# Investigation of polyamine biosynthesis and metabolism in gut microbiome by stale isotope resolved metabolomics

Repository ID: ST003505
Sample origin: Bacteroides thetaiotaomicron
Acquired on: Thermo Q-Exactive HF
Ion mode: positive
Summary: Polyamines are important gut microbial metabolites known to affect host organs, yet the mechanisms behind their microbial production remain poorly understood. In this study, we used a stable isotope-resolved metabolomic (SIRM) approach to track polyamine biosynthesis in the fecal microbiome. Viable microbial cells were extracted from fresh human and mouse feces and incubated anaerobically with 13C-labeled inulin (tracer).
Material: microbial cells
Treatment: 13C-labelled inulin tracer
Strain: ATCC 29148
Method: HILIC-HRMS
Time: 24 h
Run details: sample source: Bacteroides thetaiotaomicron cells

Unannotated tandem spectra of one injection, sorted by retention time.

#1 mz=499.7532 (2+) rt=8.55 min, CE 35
over 25%: 70.0658, 127.0866, 155.0815, 187.1076
5 to 25%: 72.0815, 84.0813, 86.0970, 110.0716, 112.0872, 115.0869, 129.1024, 203.5646, 226.1180, 244.1294, 304.8745, 471.2438, 773.3880, 844.4260

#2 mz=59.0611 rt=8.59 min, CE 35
over 25%: 59.0611
up to 5%: 58.0658

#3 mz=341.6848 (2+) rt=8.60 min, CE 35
over 25%: 70.0658, 277.6559, 329.1930, 457.2516
5 to 25%: 101.0713, 115.0869, 127.0868, 129.0660, 155.0815, 175.1189, 192.0325, 226.1186, 255.1451, 269.1428, 278.1572, 439.2403, 440.2240, 554.3049

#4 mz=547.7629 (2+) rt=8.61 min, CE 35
over 25%: 127.0868, 147.0763, 155.0815, 169.0976, 171.0765, 229.1544, 343.1722, 513.2407, 582.2883, 752.3654, 780.3627, 781.3676
5 to 25%: 84.0449, 129.1024, 141.1024, 229.1183, 315.1776, 485.2418

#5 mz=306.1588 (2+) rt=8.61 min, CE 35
over 25%: 70.0658, 175.1190, 306.1593
5 to 25%: 60.0564, 84.0813, 112.0874, 127.0868, 158.0923, 246.1271, 247.1110, 289.1328
up to 5%: 104.0531, 110.0717, 116.0707, 129.1022, 157.1087, 278.1475, 329.1936

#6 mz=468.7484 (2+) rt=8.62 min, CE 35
over 25%: 70.0658, 127.0867, 155.0815, 612.3088, 669.3312
5 to 25%: 84.0814, 86.0606, 86.0969, 110.0716, 129.1024, 143.0817, 171.0766, 183.1489, 306.6588, 312.1668, 499.2607, 613.3132, 670.3339

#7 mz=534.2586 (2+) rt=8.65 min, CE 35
over 25%: 84.0813, 127.0867, 129.1023, 155.0815, 186.1234, 226.1186, 229.1185
5 to 25%: 139.0867, 141.1021, 169.0972, 191.0664, 208.1084, 212.1032, 283.1404, 534.2589, 601.2944, 785.3794, 842.4033

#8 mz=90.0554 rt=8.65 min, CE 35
over 25%: 72.0450, 72.0814, 90.0554
5 to 25%: 68.0735

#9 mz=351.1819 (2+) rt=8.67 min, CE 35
over 25%: 86.0606, 86.0970, 143.1179, 266.1295, 418.2042, 531.2521
5 to 25%: 68.0502, 70.0658, 143.0817, 144.1213, 171.0765, 171.1129, 215.1138, 232.1404, 266.6310, 361.1833, 419.2069, 532.2552

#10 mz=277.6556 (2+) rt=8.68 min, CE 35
over 25%: 70.0658, 127.0867, 400.2301
5 to 25%: 84.0813, 115.0869, 140.0818, 155.0815, 158.0924, 175.1189, 249.1451, 255.1449, 312.1662, 329.1928, 383.2029, 401.2331
up to 5%: 141.1022, 215.1141, 272.1714

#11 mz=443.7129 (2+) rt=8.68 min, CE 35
over 25%: 70.0658, 86.0605, 101.0713, 143.0815, 171.0762, 299.1346, 329.1931, 379.6840, 380.1852, 460.2336, 645.3142
5 to 25%: 86.0970, 129.0661, 129.1022, 186.0876, 244.1294, 255.1443, 588.2920

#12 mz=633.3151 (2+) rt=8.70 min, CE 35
over 25%: 133.0607, 155.0813, 171.0763, 244.0926, 301.1142, 894.4781, 895.4807
5 to 25%: 127.0867, 129.1024, 143.0814, 187.1076, 198.0872, 226.1189, 242.1131, 244.1285, 258.1098, 554.3063, 1022.5338
